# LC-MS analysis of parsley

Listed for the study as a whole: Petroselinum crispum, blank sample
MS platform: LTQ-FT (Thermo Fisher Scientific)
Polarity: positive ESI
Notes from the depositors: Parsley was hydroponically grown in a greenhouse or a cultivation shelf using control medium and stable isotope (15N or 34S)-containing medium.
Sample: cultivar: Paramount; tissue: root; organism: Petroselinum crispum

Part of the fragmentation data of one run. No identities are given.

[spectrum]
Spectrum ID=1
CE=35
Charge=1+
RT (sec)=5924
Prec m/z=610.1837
221.096 (8),
267.077 (18),
268.020 (11),
269.072 (7),
281.130 (13),
282.184 (7),
355.147 (93),
356.127 (100),
357.071 (54),
593.629 (6)

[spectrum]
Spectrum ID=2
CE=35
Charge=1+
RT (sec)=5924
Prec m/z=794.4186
519.364 (9),
544.561 (11),
572.225 (7),
646.715 (16),
647.554 (100),
664.682 (9),
665.423 (56),
719.456 (63),
775.747 (19),
776.566 (18)

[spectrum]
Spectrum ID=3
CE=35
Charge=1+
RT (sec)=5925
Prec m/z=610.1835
221.155 (5),
267.025 (18),
281.169 (9),
355.129 (100),
371.085 (5)

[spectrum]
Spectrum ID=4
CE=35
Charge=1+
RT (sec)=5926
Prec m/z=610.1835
221.091 (5),
267.123 (15),
281.098 (9),
355.161 (100),
356.111 (30),
371.007 (5)

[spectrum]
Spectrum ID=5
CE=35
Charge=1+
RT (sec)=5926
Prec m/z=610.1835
221.092 (8),
267.011 (20),
268.081 (12),
269.030 (7),
281.129 (11),
282.143 (8),
355.130 (95),
356.148 (100),
357.103 (46),
593.593 (6)

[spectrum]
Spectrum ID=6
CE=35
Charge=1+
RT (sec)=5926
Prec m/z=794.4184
467.318 (9),
485.374 (11),
544.577 (14),
572.264 (9),
646.765 (11),
647.505 (100),
664.455 (14),
665.274 (44),
719.615 (43),
776.402 (15)

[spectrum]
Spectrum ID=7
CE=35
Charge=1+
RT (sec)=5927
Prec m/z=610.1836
221.171 (5),
267.037 (17),
281.071 (9),
355.171 (100),
371.042 (5)

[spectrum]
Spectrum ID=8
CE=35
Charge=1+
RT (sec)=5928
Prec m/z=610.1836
221.095 (6),
267.028 (17),
268.117 (4),
281.178 (10),
355.137 (100),
356.113 (29),
371.058 (4)

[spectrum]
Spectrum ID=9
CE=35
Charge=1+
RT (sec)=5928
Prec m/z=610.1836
221.048 (7),
267.057 (18),
268.072 (13),
269.099 (6),
281.078 (11),
282.142 (8),
355.101 (92),
356.131 (100),
357.115 (42),
593.733 (5)

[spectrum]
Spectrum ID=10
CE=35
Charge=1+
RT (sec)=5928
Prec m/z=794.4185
485.379 (5),
544.541 (14),
629.472 (5),
646.247 (5),
647.410 (100),
664.237 (9),
665.350 (46),
719.509 (43),
775.564 (12),
776.464 (22)

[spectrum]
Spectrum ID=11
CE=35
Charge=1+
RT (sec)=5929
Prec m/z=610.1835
221.155 (5),
267.129 (17),
281.164 (9),
355.096 (100),
371.011 (6)

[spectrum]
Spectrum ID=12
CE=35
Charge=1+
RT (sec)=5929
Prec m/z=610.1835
221.123 (6),
267.062 (15),
281.146 (9),
355.137 (100),
356.203 (27),
371.014 (5)

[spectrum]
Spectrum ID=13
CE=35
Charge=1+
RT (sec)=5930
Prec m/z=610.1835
221.084 (8),
266.996 (24),
268.053 (12),
269.033 (9),
281.172 (12),
282.138 (7),
355.137 (100),
356.135 (95),
357.076 (54),
372.013 (5)

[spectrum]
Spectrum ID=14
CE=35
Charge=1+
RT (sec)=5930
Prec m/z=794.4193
417.329 (12),
519.545 (6),
544.475 (10),
646.586 (10),
647.401 (100),
664.669 (11),
665.404 (51),
719.466 (57),
775.508 (13),
776.576 (20)

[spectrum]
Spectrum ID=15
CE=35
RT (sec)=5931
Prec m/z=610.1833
221.094 (4),
267.057 (20),
281.162 (9),
355.102 (100),
371.073 (5)

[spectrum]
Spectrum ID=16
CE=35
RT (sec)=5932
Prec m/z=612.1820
221.042 (9),
267.068 (23),
268.041 (10),
269.128 (7),
281.097 (8),
282.104 (7),
355.081 (92),
356.128 (100),
357.134 (54),
593.557 (5)

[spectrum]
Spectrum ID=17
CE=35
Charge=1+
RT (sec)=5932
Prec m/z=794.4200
297.214 (5),
485.352 (9),
544.455 (18),
629.287 (7),
646.664 (10),
647.471 (100),
665.308 (49),
719.411 (62),
775.562 (16),
776.515 (19)

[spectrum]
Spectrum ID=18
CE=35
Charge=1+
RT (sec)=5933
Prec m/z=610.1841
221.086 (5),
267.053 (19),
281.190 (9),
355.096 (100),
371.075 (5)

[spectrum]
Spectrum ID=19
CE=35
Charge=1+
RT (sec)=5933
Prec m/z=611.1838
221.102 (6),
267.003 (16),
268.086 (4),
281.099 (8),
355.137 (100),
356.125 (28)

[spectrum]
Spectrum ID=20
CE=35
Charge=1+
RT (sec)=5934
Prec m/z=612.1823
221.116 (7),
267.009 (21),
268.071 (10),
269.138 (7),
281.054 (11),
282.140 (7),
355.158 (92),
356.137 (100),
357.085 (44),
593.602 (5)

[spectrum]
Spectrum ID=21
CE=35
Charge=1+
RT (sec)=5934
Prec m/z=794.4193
417.104 (5),
544.445 (12),
572.394 (6),
646.405 (7),
647.485 (100),
664.648 (5),
665.403 (29),
719.506 (41),
775.652 (6),
776.596 (19)

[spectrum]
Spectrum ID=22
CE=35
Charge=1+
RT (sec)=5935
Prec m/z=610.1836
221.161 (5),
267.021 (16),
281.151 (9),
355.184 (100),
371.090 (4)

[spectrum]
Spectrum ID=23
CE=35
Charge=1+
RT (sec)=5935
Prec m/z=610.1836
221.142 (6),
267.037 (17),
268.030 (4),
281.090 (8),
355.131 (100),
356.077 (27),
370.972 (5)

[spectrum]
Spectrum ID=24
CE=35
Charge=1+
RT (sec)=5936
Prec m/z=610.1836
221.128 (8),
267.060 (20),
268.077 (12),
269.076 (9),
281.116 (10),
282.171 (7),
355.076 (85),
356.143 (100),
357.198 (45),
593.463 (6)

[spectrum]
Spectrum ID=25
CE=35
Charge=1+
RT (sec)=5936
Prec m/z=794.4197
417.435 (8),
467.414 (7),
544.456 (16),
629.704 (7),
646.835 (16),
647.437 (100),
665.447 (55),
719.521 (58),
775.587 (11),
776.471 (17)

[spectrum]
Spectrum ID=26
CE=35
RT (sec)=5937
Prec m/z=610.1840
221.153 (6),
267.053 (19),
281.133 (10),
355.141 (100),
370.941 (4)

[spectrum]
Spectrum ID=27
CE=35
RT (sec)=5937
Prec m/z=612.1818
221.070 (7),
267.044 (19),
268.095 (12),
269.035 (6),
281.132 (10),
282.133 (7),
355.149 (92),
356.151 (100),
357.119 (38),
372.040 (6)

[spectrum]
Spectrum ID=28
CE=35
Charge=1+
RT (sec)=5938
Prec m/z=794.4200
417.309 (8),
544.469 (16),
561.951 (5),
629.514 (11),
647.367 (100),
664.863 (14),
665.471 (34),
719.576 (52),
775.596 (20),
776.554 (25)

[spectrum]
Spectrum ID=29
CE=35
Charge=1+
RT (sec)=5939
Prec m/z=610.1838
221.077 (5),
267.083 (20),
281.075 (10),
355.124 (100),
370.955 (4)

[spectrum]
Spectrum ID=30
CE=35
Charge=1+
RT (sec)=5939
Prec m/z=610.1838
221.055 (7),
267.057 (16),
268.057 (4),
281.194 (10),
355.146 (100),
356.107 (29),
371.002 (5)

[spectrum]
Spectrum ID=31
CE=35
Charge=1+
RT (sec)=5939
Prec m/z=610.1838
221.078 (7),
267.002 (18),
268.002 (11),
269.139 (9),
281.122 (11),
282.157 (7),
355.139 (91),
356.102 (100),
357.078 (51),
593.590 (6)

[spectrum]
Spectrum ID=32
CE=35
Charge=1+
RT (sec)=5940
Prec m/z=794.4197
417.384 (8),
544.402 (18),
572.276 (9),
646.774 (9),
647.425 (100),
665.315 (57),
719.502 (65),
775.191 (8),
775.957 (13),
776.614 (15)

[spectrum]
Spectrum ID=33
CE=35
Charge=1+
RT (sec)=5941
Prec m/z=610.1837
221.084 (5),
267.049 (18),
281.076 (10),
355.140 (100),
371.050 (5)

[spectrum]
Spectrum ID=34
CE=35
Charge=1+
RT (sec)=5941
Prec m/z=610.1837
221.117 (6),
267.037 (17),
281.103 (8),
355.156 (100),
356.112 (27),
371.005 (5)

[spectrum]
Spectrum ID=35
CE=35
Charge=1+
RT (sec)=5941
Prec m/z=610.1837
221.123 (9),
267.035 (19),
267.976 (12),
269.099 (7),
281.099 (12),
282.209 (8),
355.169 (93),
356.127 (100),
357.121 (45),
593.632 (7)

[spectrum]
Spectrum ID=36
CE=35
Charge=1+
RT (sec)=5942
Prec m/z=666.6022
503.590 (10),
537.467 (13),
578.479 (12),
592.063 (10),
605.777 (10),
606.609 (11),
608.786 (14),
622.542 (9),
648.397 (100),
649.846 (13)

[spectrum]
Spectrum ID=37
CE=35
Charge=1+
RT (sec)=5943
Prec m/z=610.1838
221.121 (5),
267.013 (17),
281.137 (9),
355.099 (100),
370.978 (4)

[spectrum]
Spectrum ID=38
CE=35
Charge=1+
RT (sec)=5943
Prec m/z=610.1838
221.051 (5),
267.057 (17),
281.096 (8),
355.097 (100),
356.115 (26),
371.007 (6)

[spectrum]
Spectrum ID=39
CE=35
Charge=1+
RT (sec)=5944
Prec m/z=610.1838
221.151 (6),
267.004 (19),
268.022 (13),
269.120 (7),
281.099 (11),
282.097 (7),
355.084 (100),
356.094 (100),
357.167 (62),
593.488 (5)

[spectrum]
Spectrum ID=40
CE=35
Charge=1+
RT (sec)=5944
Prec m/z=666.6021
468.446 (8),
473.531 (8),
518.510 (8),
602.422 (10),
608.509 (13),
621.479 (8),
622.623 (6),
634.797 (9),
648.456 (100),
649.330 (7)

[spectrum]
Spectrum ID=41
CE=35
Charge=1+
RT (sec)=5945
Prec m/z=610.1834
221.084 (5),
267.038 (19),
281.103 (9),
355.093 (100),
370.992 (4)

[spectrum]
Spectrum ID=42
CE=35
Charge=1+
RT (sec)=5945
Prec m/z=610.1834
221.101 (6),
267.026 (16),
268.025 (5),
281.088 (9),
355.125 (100),
356.191 (27),
371.039 (6)

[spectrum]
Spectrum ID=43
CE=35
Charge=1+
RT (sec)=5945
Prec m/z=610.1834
221.229 (10),
266.999 (23),
268.043 (10),
269.021 (8),
281.066 (10),
282.121 (6),
355.149 (100),
356.132 (98),
357.150 (55),
593.711 (7)

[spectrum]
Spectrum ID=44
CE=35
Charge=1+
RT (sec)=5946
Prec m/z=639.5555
369.277 (13),
371.421 (17),
387.260 (11),
388.876 (8),
406.872 (35),
581.643 (15),
602.941 (9),
611.539 (27),
620.606 (23),
621.579 (100)

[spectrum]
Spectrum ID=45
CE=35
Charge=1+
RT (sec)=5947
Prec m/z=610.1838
221.137 (6),
267.023 (18),
281.066 (9),
284.995 (4),
355.119 (100),
371.143 (5),
591.522 (4)

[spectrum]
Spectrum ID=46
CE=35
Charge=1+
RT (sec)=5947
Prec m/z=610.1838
221.113 (5),
267.032 (17),
268.120 (4),
281.097 (9),
355.120 (100),
356.140 (26),
371.045 (5)

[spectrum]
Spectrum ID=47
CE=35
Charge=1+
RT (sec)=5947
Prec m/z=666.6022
311.178 (13),
354.201 (11),
442.430 (14),
503.441 (19),
608.628 (13),
630.723 (15),
638.629 (28),
647.729 (36),
648.543 (100),
649.587 (31)

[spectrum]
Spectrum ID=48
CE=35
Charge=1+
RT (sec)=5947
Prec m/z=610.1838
221.142 (7),
267.079 (19),
268.046 (13),
281.145 (12),
282.168 (8),
355.141 (92),
356.134 (100),
357.185 (42),
372.043 (6),
593.486 (8)

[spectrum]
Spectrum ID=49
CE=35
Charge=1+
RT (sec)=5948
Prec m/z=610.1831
221.131 (5),
266.985 (20),
281.181 (9),
355.149 (100),
371.145 (5)

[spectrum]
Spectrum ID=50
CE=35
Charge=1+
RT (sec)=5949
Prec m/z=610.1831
221.113 (5),
266.997 (17),
281.082 (10),
355.130 (100),
356.082 (31),
371.016 (4)

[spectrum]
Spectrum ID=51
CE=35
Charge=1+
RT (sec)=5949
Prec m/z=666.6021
277.141 (31),
336.188 (28),
498.337 (15),
554.689 (18),
606.559 (18),
620.678 (26),
622.882 (16),
647.702 (46),
648.523 (100),
649.703 (47)

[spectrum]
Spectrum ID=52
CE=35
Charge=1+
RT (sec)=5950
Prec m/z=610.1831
221.057 (8),
267.034 (19),
268.070 (10),
269.056 (6),
281.079 (11),
282.087 (9),
355.138 (95),
356.063 (100),
357.159 (40),
593.403 (10)

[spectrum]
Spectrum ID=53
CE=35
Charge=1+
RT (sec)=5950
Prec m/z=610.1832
221.116 (6),
267.109 (17),
281.073 (11),
355.116 (100),
591.547 (6)

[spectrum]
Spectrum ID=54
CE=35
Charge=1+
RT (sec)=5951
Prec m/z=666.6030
324.339 (30),
336.336 (28),
369.768 (37),
474.895 (24),
486.539 (31),
608.644 (37),
630.854 (41),
638.217 (24),
647.737 (51),
648.664 (100)

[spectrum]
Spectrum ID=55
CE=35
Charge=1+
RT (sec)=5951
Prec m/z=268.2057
130.088 (8),
168.050 (8),
182.051 (100),
183.064 (29),
184.160 (17),
196.059 (66),
197.089 (35),
198.190 (12),
210.048 (16),
214.168 (10)

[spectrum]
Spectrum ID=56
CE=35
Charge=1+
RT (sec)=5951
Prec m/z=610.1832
221.188 (6),
267.049 (15),
281.082 (8),
355.089 (100),
356.128 (16),
371.025 (4),
592.545 (4)

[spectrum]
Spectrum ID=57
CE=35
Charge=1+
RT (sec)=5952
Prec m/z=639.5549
369.201 (12),
371.273 (23),
387.346 (12),
389.323 (74),
406.871 (53),
581.531 (13),
595.435 (12),
611.544 (27),
620.795 (47),
621.579 (100)

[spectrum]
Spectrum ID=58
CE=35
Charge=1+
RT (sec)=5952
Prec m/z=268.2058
168.133 (9),
182.034 (100),
183.083 (26),
184.104 (17),
196.128 (61),
197.129 (37),
198.176 (11),
210.175 (17),
211.128 (8),
214.210 (8)

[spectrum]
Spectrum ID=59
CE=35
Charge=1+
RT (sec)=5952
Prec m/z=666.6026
380.016 (10),
467.050 (10),
497.586 (15),
501.419 (16),
541.969 (10),
552.201 (15),
606.648 (15),
647.800 (19),
648.745 (100),
649.746 (31)

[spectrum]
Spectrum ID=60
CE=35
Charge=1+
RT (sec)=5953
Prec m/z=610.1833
221.145 (6),
267.106 (18),
281.206 (10),
355.102 (100),
371.028 (5),
591.503 (18),
592.586 (4)

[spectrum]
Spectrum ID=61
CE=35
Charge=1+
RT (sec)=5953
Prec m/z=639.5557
369.348 (13),
371.321 (22),
373.425 (6),
387.150 (12),
389.282 (82),
407.026 (58),
595.450 (16),
611.614 (23),
620.686 (36),
621.578 (100)

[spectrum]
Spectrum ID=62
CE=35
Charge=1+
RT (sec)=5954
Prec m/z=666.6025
371.273 (13),
395.442 (10),
482.664 (14),
516.350 (9),
553.806 (14),
634.753 (11),
648.111 (23),
648.873 (100),
649.844 (14),
650.773 (15)

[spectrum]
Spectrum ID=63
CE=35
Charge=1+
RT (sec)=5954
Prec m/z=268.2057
170.061 (8),
182.080 (100),
183.087 (21),
184.072 (15),
196.100 (55),
197.119 (33),
198.198 (12),
210.128 (13),
214.151 (8),
240.219 (8)

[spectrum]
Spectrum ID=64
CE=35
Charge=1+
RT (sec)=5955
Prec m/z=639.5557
369.371 (13),
371.398 (22),
387.270 (10),
388.835 (11),
406.859 (43),
563.339 (12),
595.417 (15),
611.745 (25),
620.797 (27),
621.594 (100)

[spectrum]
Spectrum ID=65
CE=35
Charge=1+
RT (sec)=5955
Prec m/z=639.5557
282.303 (87),
371.245 (9),
387.223 (10),
389.377 (94),
390.469 (22),
406.948 (81),
594.665 (100),
611.645 (10),
621.582 (61),
622.506 (28)

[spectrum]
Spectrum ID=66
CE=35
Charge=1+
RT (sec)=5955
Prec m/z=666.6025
537.398 (15),
541.339 (16),
569.597 (18),
586.112 (19),
607.347 (15),
611.652 (24),
639.781 (19),
648.812 (66),
649.631 (100),
650.518 (36)

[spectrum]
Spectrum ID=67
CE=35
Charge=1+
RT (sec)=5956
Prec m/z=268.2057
170.100 (8),
182.004 (100),
183.147 (27),
184.102 (14),
196.128 (61),
197.104 (38),
198.215 (12),
210.097 (12),
211.094 (8),
214.239 (8)

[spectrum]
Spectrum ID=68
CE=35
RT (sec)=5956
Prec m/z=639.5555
369.380 (8),
371.240 (13),
387.413 (11),
389.305 (100),
406.301 (15),
406.952 (67),
595.557 (8),
611.648 (16),
620.642 (22),
621.560 (85)

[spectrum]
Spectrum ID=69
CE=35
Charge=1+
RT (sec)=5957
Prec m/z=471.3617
247.215 (31),
257.168 (30),
331.360 (60),
333.235 (63),
345.402 (54),
359.209 (55),
373.367 (76),
387.445 (32),
443.488 (54),
453.453 (100)

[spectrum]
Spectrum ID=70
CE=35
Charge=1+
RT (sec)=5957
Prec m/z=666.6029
495.420 (18),
541.698 (21),
568.902 (21),
582.394 (24),
617.392 (20),
623.587 (37),
631.914 (26),
639.688 (21),
648.728 (47),
649.826 (100)

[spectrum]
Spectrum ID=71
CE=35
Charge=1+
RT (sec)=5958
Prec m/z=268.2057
129.922 (9),
168.019 (8),
182.088 (100),
183.103 (25),
184.086 (16),
196.097 (61),
197.102 (32),
198.153 (12),
210.095 (11),
211.141 (8)

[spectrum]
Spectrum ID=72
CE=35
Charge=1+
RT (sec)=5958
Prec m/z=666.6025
371.231 (18),
413.376 (15),
415.181 (16),
481.793 (16),
498.033 (20),
552.363 (33),
606.406 (27),
647.855 (25),
648.738 (100),
649.748 (40)

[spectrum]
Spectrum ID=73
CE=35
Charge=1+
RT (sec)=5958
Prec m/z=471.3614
219.202 (25),
233.211 (25),
331.286 (50),
333.364 (67),
345.167 (48),
359.341 (34),
373.446 (62),
387.338 (24),
443.500 (59),
453.557 (100)

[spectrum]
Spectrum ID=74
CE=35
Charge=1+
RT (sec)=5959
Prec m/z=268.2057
129.974 (8),
182.083 (100),
183.049 (27),
184.089 (17),
196.127 (65),
197.088 (33),
198.069 (11),
210.160 (14),
211.141 (9),
238.238 (8)

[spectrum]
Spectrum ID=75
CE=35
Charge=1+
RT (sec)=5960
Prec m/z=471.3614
233.198 (28),
247.111 (30),
317.319 (32),
331.289 (53),
333.353 (78),
345.391 (56),
359.390 (46),
373.456 (60),
443.529 (61),
453.467 (100)

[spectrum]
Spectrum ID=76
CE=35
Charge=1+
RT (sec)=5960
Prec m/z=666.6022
343.257 (23),
371.445 (34),
414.402 (26),
553.657 (31),
569.683 (53),
631.817 (22),
647.669 (24),
648.639 (100),
649.773 (74),
650.753 (22)

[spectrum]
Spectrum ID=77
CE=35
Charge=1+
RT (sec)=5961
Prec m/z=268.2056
129.976 (7),
170.151 (7),
182.039 (100),
183.041 (25),
184.184 (13),
196.111 (54),
197.143 (32),
198.165 (11),
210.091 (12),
238.237 (7)

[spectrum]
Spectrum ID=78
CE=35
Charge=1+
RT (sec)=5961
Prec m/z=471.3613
219.118 (29),
247.164 (27),
303.356 (27),
331.235 (43),
333.301 (63),
345.271 (36),
359.334 (41),
373.428 (51),
443.525 (42),
453.451 (100)

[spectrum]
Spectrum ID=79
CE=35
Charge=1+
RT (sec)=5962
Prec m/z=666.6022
474.914 (49),
527.468 (71),
530.868 (54),
533.500 (44),
553.471 (74),
555.434 (48),
567.674 (100),
569.530 (54),
648.699 (45),
649.373 (52)

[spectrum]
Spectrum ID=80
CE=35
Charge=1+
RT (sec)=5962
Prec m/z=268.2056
168.047 (8),
182.034 (100),
183.080 (24),
184.060 (16),
196.091 (58),
197.141 (34),
198.175 (10),
210.060 (14),
211.189 (8),
214.214 (8)

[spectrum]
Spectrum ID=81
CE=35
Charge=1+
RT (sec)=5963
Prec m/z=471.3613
219.179 (38),
247.196 (34),
257.237 (41),
331.301 (58),
333.264 (100),
345.344 (68),
359.313 (62),
373.331 (100),
387.349 (40),
443.420 (71)

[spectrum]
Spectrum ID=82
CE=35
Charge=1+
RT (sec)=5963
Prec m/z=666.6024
469.512 (31),
497.392 (44),
538.055 (41),
555.532 (32),
567.562 (42),
568.758 (54),
569.703 (40),
581.568 (41),
645.170 (47),
648.808 (100)

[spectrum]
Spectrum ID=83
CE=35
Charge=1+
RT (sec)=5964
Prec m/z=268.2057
182.019 (100),
183.073 (26),
184.089 (15),
196.067 (56),
197.109 (34),
198.141 (12),
210.155 (11),
211.131 (9),
214.192 (7),
238.149 (7)

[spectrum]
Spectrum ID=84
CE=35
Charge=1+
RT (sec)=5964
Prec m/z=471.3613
219.188 (25),
233.134 (25),
247.188 (31),
331.305 (48),
333.314 (66),
345.279 (39),
359.433 (36),
373.335 (53),
443.500 (42),
453.537 (100)

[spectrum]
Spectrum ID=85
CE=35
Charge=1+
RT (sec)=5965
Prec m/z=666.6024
469.483 (61),
482.582 (50),
527.550 (71),
529.669 (61),
541.468 (83),
555.638 (59),
568.477 (78),
623.603 (53),
648.748 (68),
649.907 (100)

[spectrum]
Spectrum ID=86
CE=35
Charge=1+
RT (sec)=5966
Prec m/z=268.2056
168.052 (7),
182.087 (100),
183.115 (21),
184.081 (13),
196.144 (50),
197.099 (35),
198.188 (10),
210.134 (11),
211.205 (7),
240.271 (7)

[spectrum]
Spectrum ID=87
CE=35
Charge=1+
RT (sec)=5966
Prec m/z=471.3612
233.107 (28),
247.244 (29),
331.299 (39),
333.317 (53),
345.307 (39),
359.421 (39),
373.399 (62),
387.431 (28),
443.441 (45),
453.468 (100)

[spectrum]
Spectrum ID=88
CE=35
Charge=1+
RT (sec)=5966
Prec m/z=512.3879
372.328 (35),
373.294 (34),
374.368 (74),
400.443 (33),
453.494 (37),
470.485 (45),
471.572 (47),
484.490 (84),
493.941 (41),
494.557 (100)

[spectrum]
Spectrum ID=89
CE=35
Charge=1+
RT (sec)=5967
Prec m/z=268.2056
129.900 (8),
182.074 (100),
183.074 (25),
184.075 (15),
196.092 (57),
197.121 (36),
198.073 (10),
210.158 (13),
211.209 (9),
214.101 (7)

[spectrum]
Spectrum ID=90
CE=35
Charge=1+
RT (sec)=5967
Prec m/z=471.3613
233.174 (27),
247.184 (21),
257.253 (22),
261.205 (22),
331.312 (43),
333.385 (51),
345.313 (39),
373.392 (47),
443.477 (47),
453.423 (100)

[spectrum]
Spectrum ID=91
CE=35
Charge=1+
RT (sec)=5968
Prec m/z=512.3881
373.294 (29),
374.350 (56),
386.374 (25),
400.384 (33),
414.371 (29),
453.404 (28),
470.442 (30),
471.479 (39),
482.494 (46),
494.521 (100)

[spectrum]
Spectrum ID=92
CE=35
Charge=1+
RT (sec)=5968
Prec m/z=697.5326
459.494 (38),
557.576 (68),
558.576 (77),
559.578 (52),
571.609 (56),
585.604 (41),
599.625 (73),
641.585 (71),
669.566 (100),
679.696 (99)

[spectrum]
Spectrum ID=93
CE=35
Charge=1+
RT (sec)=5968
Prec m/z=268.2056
170.076 (7),
182.030 (100),
183.070 (24),
184.138 (16),
196.034 (61),
197.120 (40),
198.163 (10),
210.137 (12),
214.242 (7),
238.148 (7)

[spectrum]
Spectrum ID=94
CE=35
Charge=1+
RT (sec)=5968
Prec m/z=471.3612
247.263 (29),
257.205 (29),
317.310 (30),
331.370 (48),
333.376 (71),
345.342 (46),
359.332 (41),
373.362 (62),
443.497 (62),
453.534 (100)

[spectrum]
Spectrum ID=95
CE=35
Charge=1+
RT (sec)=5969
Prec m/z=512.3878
372.285 (28),
373.292 (30),
374.370 (44),
400.395 (27),
414.402 (26),
470.552 (36),
471.545 (32),
482.457 (41),
484.548 (73),
494.532 (100)

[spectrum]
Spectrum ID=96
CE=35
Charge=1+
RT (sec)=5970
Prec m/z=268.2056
130.036 (9),
168.095 (8),
182.035 (100),
183.100 (26),
184.217 (15),
196.048 (61),
197.074 (38),
198.173 (14),
210.142 (13),
211.210 (9)

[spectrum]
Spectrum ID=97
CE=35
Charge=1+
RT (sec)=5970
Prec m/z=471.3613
233.123 (25),
247.242 (27),
331.205 (42),
333.329 (62),
345.340 (32),
359.345 (27),
373.333 (50),
387.469 (27),
443.447 (46),
453.456 (100)

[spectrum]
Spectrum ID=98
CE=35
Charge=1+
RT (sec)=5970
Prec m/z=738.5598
598.577 (76),
599.580 (68),
600.591 (60),
626.682 (39),
640.608 (30),
682.745 (57),
697.644 (61),
708.813 (34),
710.703 (100),
720.783 (61)

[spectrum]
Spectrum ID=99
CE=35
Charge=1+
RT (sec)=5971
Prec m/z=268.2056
129.960 (8),
168.156 (8),
182.042 (100),
183.070 (23),
184.110 (16),
196.088 (55),
197.099 (30),
198.169 (9),
210.158 (11),
214.172 (8)

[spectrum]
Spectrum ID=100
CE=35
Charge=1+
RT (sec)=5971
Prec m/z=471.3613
219.200 (24),
233.165 (28),
257.172 (27),
331.264 (40),
333.307 (62),
345.221 (46),
359.391 (40),
387.351 (24),
443.477 (51),
453.462 (100)
